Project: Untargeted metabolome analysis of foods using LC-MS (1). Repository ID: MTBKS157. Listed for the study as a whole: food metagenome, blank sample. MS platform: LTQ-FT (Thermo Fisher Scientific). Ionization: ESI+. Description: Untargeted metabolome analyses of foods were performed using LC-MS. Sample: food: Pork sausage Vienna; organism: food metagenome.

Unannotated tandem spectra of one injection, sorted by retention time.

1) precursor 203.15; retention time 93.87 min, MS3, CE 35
109.3078 <7>
143.2167 <14>
145.0557 <4>
146.0460 <5>
160.9633 <18>
171.1247 <100>
173.9656 <4>
175.0627 <15>
188.1230 <50>

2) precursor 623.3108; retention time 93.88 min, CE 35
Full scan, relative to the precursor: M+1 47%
227.1495 <4>
286.2161 <5>
303.2502 <8>
312.2599 <19>
313.2883 <3>
364.2933 <11>
425.1578 <4>
426.2397 <3>
453.2175 <9>
454.2346 <5>
501.3314 <3>
510.2987 <22>
511.2693 <12>
538.2579 <100>
539.2558 <49>

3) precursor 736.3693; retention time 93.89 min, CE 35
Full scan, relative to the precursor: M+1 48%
623.2469 <100>

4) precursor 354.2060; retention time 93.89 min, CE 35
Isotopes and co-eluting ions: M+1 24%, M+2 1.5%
135.0359 <19>
165.0194 <8>
171.1320 <7>
179.0877 <6>
188.0946 <5>
191.1462 <5>
203.1224 <100>
215.1765 <49>
216.1497 <28>
218.2151 <8>
231.0031 <5>
232.1743 <85>
233.1404 <56>
255.2523 <27>
256.1868 <25>
265.1179 <12>
283.1959 <20>
284.2150 <12>
314.2496 <8>
323.2540 <7>
331.2065 <6>
337.2318 <13>

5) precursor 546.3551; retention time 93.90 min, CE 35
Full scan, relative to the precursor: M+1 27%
184.0042 <55>
528.4355 <100>

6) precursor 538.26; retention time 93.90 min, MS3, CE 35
211.1260 <5>
227.1085 <17>
249.1384 <7>
251.3699 <5>
263.3091 <5>
278.9047 <9>
303.3630 <10>
312.0985 <11>
331.1336 <6>
364.1997 <6>
397.3116 <7>
409.3282 <6>
416.1835 <19>
425.1994 <48>
427.2258 <6>
435.3046 <16>
453.2802 <59>
455.2501 <7>
494.2115 <9>
510.4019 <100>
520.2423 <25>
521.1202 <5>

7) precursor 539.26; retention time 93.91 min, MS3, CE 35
227.0155 <35>
227.9481 <11>
251.1917 <9>
279.3663 <13>
280.1733 <12>
313.1277 <10>
336.1960 <8>
337.3591 <11>
339.2640 <8>
365.1632 <14>
390.3259 <7>
391.5357 <8>
408.0925 <9>
417.1868 <20>
426.2637 <44>
453.2344 <42>
454.2766 <80>
456.3704 <8>
509.5781 <14>
510.5511 <35>
511.4373 <100>
521.3350 <24>

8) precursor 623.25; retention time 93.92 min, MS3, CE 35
218.2393 <8>
227.1686 <5>
260.2196 <9>
277.3382 <4>
279.1535 <4>
303.2546 <39>
312.1797 <16>
362.2963 <6>
364.2935 <12>
390.2270 <4>
416.2172 <7>
418.3669 <4>
425.2104 <10>
453.1279 <24>
494.4922 <5>
501.2809 <4>
510.3176 <30>
520.3262 <4>
538.2668 <100>
540.3417 <5>

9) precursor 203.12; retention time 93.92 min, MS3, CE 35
143.0306 <7>
146.2142 <8>
157.1564 <5>
161.0947 <26>
170.9463 <100>
175.0381 <16>
188.0773 <15>

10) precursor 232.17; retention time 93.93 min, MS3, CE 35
69.7376 <21>
72.0699 <26>
98.0039 <100>
133.1129 <4>
135.1945 <11>
161.1677 <19>
203.4090 <5>

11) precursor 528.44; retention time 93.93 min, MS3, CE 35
185.3263 <3>
199.2501 <4>
203.1488 <5>
227.1380 <4>
228.6675 <4>
330.2027 <12>
469.4432 <100>
511.6883 <4>

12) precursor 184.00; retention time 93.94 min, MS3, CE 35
57.2861 <7>
59.7289 <11>
70.8935 <9>
86.0490 <100>
124.8564 <45>

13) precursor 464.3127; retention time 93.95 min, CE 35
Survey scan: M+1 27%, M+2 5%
446.3545 <100>

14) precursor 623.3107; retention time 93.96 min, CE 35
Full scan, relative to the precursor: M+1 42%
286.2311 <4>
303.2636 <4>
312.2012 <8>
364.3096 <4>
453.2164 <5>
510.3133 <11>
538.2704 <100>

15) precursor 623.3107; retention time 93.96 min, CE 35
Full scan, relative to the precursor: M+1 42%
227.0509 <4>
286.3155 <4>
303.1601 <12>
312.1974 <13>
313.2018 <3>
364.2841 <6>
425.3611 <4>
453.2147 <10>
501.3550 <5>
502.4788 <3>
510.3835 <16>
511.4691 <6>
538.2737 <100>
539.2722 <51>

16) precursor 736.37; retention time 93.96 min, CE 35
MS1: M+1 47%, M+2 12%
623.2830 <100>

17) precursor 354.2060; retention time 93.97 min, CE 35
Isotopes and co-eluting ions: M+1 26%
134.9303 <21>
135.9197 <6>
149.0254 <6>
171.2114 <8>
176.0645 <5>
179.0497 <11>
203.1339 <76>
215.1000 <60>
216.0651 <25>
218.2235 <7>
231.2211 <14>
232.2086 <100>
233.1831 <52>
255.0648 <50>
256.1450 <30>
265.1296 <24>
266.2439 <9>
283.1564 <26>
284.1484 <21>
313.1552 <15>
313.9386 <13>
337.2997 <18>

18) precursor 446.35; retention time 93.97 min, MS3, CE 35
292.3210 <100>

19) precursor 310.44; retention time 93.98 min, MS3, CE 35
92.7228 <6>
96.9745 <10>
105.0363 <12>
108.8771 <16>
111.1264 <8>
114.0152 <14>
123.3350 <18>
128.1037 <9>
142.3841 <4>
152.1872 <3>
198.3664 <14>
200.1270 <11>
241.9132 <6>
250.3692 <5>
266.4619 <34>
282.0531 <5>
292.3147 <100>

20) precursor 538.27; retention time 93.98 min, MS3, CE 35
225.1568 <5>
227.0989 <29>
237.3421 <4>
251.0702 <8>
252.8957 <8>
303.1012 <7>
312.1008 <19>
336.1788 <7>
359.0847 <5>
364.1873 <11>
388.5430 <5>
390.3843 <6>
407.1196 <10>
409.3932 <5>
416.3232 <17>
425.2172 <48>
427.3714 <4>
435.3489 <6>
453.1278 <100>
455.3207 <8>
508.3773 <5>
510.3669 <55>

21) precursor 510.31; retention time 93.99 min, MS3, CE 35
275.1914 <9>
285.0807 <5>
287.4012 <3>
303.3644 <4>
334.1904 <5>
336.3105 <14>
337.7847 <5>
357.1434 <63>
362.2580 <10>
367.1382 <14>
369.0341 <4>
383.3250 <21>
388.3104 <100>
394.6071 <6>
397.2453 <32>
399.2971 <7>
407.4288 <10>
425.3086 <72>
427.1915 <8>

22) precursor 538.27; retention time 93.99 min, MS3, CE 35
169.0757 <10>
227.0226 <22>
249.2422 <9>
251.2427 <9>
256.5027 <12>
265.2936 <6>
281.0397 <11>
303.1136 <9>
312.2794 <17>
388.3840 <10>
390.2751 <10>
395.0234 <7>
397.3750 <8>
407.2318 <11>
409.1947 <13>
416.3270 <32>
425.2966 <49>
435.3156 <15>
453.2092 <100>
455.3839 <5>
510.2726 <68>
520.4573 <11>

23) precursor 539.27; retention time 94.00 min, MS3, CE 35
228.2464 <13>
237.3609 <7>
255.1804 <8>
313.4759 <11>
391.4117 <14>
398.3267 <10>
399.8418 <9>
409.2148 <6>
410.1698 <9>
412.3079 <11>
417.2834 <21>
426.2541 <32>
428.1270 <9>
436.3480 <9>
453.1981 <18>
454.1248 <75>
456.3632 <9>
481.1000 <9>
508.5593 <6>
510.8206 <21>
511.4342 <100>
521.2836 <7>

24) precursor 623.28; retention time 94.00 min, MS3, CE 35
218.0516 <5>
227.1814 <4>
260.1678 <3>
286.2487 <8>
303.2426 <23>
312.2843 <9>
350.3828 <4>
364.1074 <6>
390.4097 <5>
409.3869 <4>
425.0632 <7>
453.1876 <13>
501.4067 <6>
510.3858 <33>
538.3362 <100>

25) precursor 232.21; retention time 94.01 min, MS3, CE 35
71.8821 <56>
97.9214 <100>
125.8907 <10>
132.9116 <32>
135.1410 <8>
161.0935 <96>
163.0742 <5>
204.2135 <3>

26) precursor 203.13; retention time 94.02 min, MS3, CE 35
143.0383 <13>
160.9765 <17>
171.0428 <100>
175.1104 <8>
188.1868 <30>

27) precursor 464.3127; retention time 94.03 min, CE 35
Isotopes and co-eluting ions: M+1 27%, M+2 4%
310.3663 <30>
446.3691 <100>

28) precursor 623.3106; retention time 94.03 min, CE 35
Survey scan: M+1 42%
286.2866 <6>
303.2647 <5>
312.2595 <6>
453.1492 <4>
501.4278 <3>
510.4153 <10>
538.3288 <100>

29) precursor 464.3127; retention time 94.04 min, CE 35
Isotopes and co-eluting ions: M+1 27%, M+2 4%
310.3220 <23>
446.3557 <63>
447.3274 <100>

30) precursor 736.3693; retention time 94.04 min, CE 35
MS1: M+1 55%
623.4810 <25>
624.3199 <100>

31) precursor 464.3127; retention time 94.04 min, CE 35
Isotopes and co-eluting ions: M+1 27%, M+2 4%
310.3867 <10>
446.3744 <6>
447.3766 <36>
448.4296 <100>

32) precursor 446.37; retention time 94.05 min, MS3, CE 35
292.3503 <100>

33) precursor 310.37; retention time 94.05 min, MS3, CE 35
94.9251 <35>
96.9516 <3>
100.0606 <29>
107.0250 <3>
109.0307 <47>
111.9591 <4>
113.7949 <10>
125.9216 <9>
128.1573 <33>
133.1216 <8>
135.1672 <3>
137.0547 <11>
171.1869 <11>
178.9278 <4>
214.3142 <4>
242.7321 <23>
261.0453 <8>
266.2755 <36>
282.2626 <7>
292.4614 <100>

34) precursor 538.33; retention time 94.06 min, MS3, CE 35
197.1643 <3>
227.0278 <46>
250.9279 <6>
277.2711 <4>
279.2274 <5>
312.2019 <21>
330.8793 <5>
336.2255 <8>
364.3195 <12>
378.1697 <3>
390.3120 <5>
397.3729 <10>
407.3721 <9>
416.4071 <13>
423.3284 <3>
425.2256 <45>
427.3164 <7>
435.1962 <8>
453.2100 <100>
455.2585 <6>
510.2869 <42>
520.3985 <7>

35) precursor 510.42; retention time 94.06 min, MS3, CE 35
148.1716 <8>
161.0255 <4>
187.0967 <8>
215.2001 <4>
244.9066 <11>
261.0859 <5>
275.2148 <13>
285.0392 <3>
299.0634 <9>
329.1544 <8>
350.3051 <5>
357.2170 <21>
367.4078 <15>
381.4630 <5>
383.3193 <8>
388.3691 <74>
395.3019 <8>
397.1326 <64>
407.2529 <7>
425.2654 <100>
436.4587 <17>

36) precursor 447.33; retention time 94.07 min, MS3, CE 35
292.5446 <35>
293.3481 <100>

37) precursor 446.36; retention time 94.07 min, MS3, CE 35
292.3598 <100>
293.4872 <74>

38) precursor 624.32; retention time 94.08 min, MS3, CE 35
218.1856 <7>
227.0250 <8>
261.3220 <4>
281.1929 <4>
286.3154 <13>
303.2948 <22>
304.1176 <13>
312.1902 <12>
313.0960 <4>
365.3988 <5>
390.5693 <4>
417.3586 <6>
453.1605 <9>
454.2516 <9>
476.1733 <5>
510.2269 <5>
511.3052 <40>
521.2971 <5>
538.3232 <25>
539.3764 <100>
541.5391 <4>
606.5883 <8>

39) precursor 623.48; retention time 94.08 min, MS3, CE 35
218.1781 <7>
233.1694 <4>
235.9949 <6>
244.1229 <4>
286.3710 <8>
303.3520 <16>
364.3597 <5>
367.2350 <6>
372.9470 <6>
391.3961 <8>
425.0722 <5>
426.0646 <16>
453.3534 <11>
455.0912 <13>
464.1649 <10>
496.2928 <4>
510.3535 <57>
511.3063 <11>
513.3925 <10>
538.2612 <100>
539.4449 <58>
540.4642 <11>

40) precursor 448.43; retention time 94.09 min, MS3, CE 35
292.3845 <29>
293.3794 <45>
294.3792 <100>

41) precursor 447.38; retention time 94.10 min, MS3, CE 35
292.3460 <32>
293.3323 <100>
294.3761 <32>

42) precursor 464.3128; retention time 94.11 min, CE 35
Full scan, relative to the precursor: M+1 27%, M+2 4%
310.3434 <30>
446.3566 <100>

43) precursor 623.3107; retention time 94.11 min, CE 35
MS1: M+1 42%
227.0747 <3>
286.2892 <6>
303.3597 <3>
312.2454 <8>
453.1248 <6>
501.3539 <4>
510.4063 <11>
538.3149 <100>

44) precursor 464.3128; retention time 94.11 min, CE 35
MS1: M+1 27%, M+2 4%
292.3483 <3>
446.3435 <100>
447.4371 <81>

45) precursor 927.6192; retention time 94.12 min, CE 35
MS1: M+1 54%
340.4081 <4>
354.9616 <3>
420.7164 <11>
446.3057 <5>
464.1503 <100>
464.7748 <27>
511.7596 <17>
761.0280 <8>
883.5886 <4>
895.6904 <6>

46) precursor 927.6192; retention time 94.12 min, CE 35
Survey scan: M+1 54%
311.2517 <9>
418.1418 <4>
421.8671 <8>
444.3326 <5>
446.4396 <51>
464.3257 <76>
465.2814 <100>
516.2579 <6>
542.7078 <11>
587.1968 <6>
588.2427 <26>
617.1134 <4>
641.7932 <9>
691.6251 <3>
832.3561 <15>
859.9258 <3>
891.9116 <13>
909.7204 <5>

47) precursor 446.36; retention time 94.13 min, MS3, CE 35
292.3194 <100>

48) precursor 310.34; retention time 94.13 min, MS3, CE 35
94.9756 <11>
97.1089 <4>
109.0725 <6>
111.1094 <9>
122.9580 <38>
137.2189 <6>
150.9023 <8>
214.4593 <9>
236.2548 <7>
266.1452 <17>
292.4374 <100>

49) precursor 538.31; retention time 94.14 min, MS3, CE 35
213.0738 <4>
227.1150 <29>
251.0750 <4>
265.2842 <4>
279.0550 <4>
293.1982 <3>
303.1788 <4>
312.3226 <12>
331.1704 <7>
364.3271 <16>
390.2535 <4>
397.1891 <4>
407.2967 <12>
409.1989 <6>
411.2112 <3>
416.3038 <16>
425.2003 <39>
435.2273 <14>
453.1990 <100>
455.1850 <12>
510.3641 <44>
520.3127 <16>

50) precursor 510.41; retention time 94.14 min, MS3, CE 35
187.4606 <9>
211.0314 <13>
235.1528 <5>
270.1964 <9>
277.2878 <14>
286.1003 <14>
292.9817 <7>
303.3360 <17>
310.1548 <11>
348.4727 <5>
355.3700 <5>
357.1858 <12>
371.3799 <5>
374.4300 <9>
383.2365 <12>
388.2386 <91>
397.0284 <49>
399.3168 <5>
413.1357 <17>
425.1949 <100>
427.3254 <8>
437.4590 <10>

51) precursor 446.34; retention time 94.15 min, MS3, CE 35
292.3319 <100>
293.4230 <29>

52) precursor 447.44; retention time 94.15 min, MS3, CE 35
292.3622 <15>
293.3506 <100>

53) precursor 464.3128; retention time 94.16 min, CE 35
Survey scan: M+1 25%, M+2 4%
446.3450 <51>
447.3648 <100>

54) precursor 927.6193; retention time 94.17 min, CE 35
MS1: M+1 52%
446.3610 <11>
464.3467 <100>
496.3382 <5>
803.1349 <3>
871.7675 <5>
897.7072 <9>
909.5242 <5>
910.2017 <4>

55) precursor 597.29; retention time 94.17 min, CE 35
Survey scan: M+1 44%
201.0754 <12>
227.1337 <10>
286.2291 <98>
312.2617 <18>
427.1641 <6>
449.3468 <13>
475.3122 <4>
484.4524 <9>
512.2563 <100>

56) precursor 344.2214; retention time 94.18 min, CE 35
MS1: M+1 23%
97.9326 <4>
135.0347 <45>
139.0368 <3>
145.0806 <8>
168.0035 <6>
174.9987 <9>
211.0702 <9>
222.1503 <89>
229.0764 <15>
241.1570 <52>
259.1627 <46>
314.3661 <100>
326.3893 <6>

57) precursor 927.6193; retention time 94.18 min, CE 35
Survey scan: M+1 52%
446.2136 <76>
464.4954 <47>
772.1501 <100>
878.8781 <90>
884.7986 <14>

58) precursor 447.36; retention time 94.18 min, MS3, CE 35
292.4026 <19>
293.4399 <100>

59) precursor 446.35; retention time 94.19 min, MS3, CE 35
133.9321 <4>
292.3380 <100>
293.4186 <55>

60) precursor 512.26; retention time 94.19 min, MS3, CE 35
164.0244 <4>
165.9830 <4>
227.0826 <6>
255.2379 <10>
310.3023 <4>
319.1699 <5>
336.3022 <7>
338.0637 <5>
357.3130 <4>
364.2285 <6>
369.4453 <5>
383.2604 <4>
390.2747 <4>
399.2474 <11>
409.4395 <4>
427.2087 <100>
484.3787 <53>
494.0043 <7>

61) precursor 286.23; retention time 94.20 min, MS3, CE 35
201.0632 <100>

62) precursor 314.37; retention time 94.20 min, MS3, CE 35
145.0461 <16>
159.0269 <6>
193.3762 <36>
202.2556 <20>
211.0990 <17>
223.7343 <47>
229.0979 <100>

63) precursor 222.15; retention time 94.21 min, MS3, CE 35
85.8155 <81>
112.1494 <100>
123.5072 <20>
208.2089 <45>
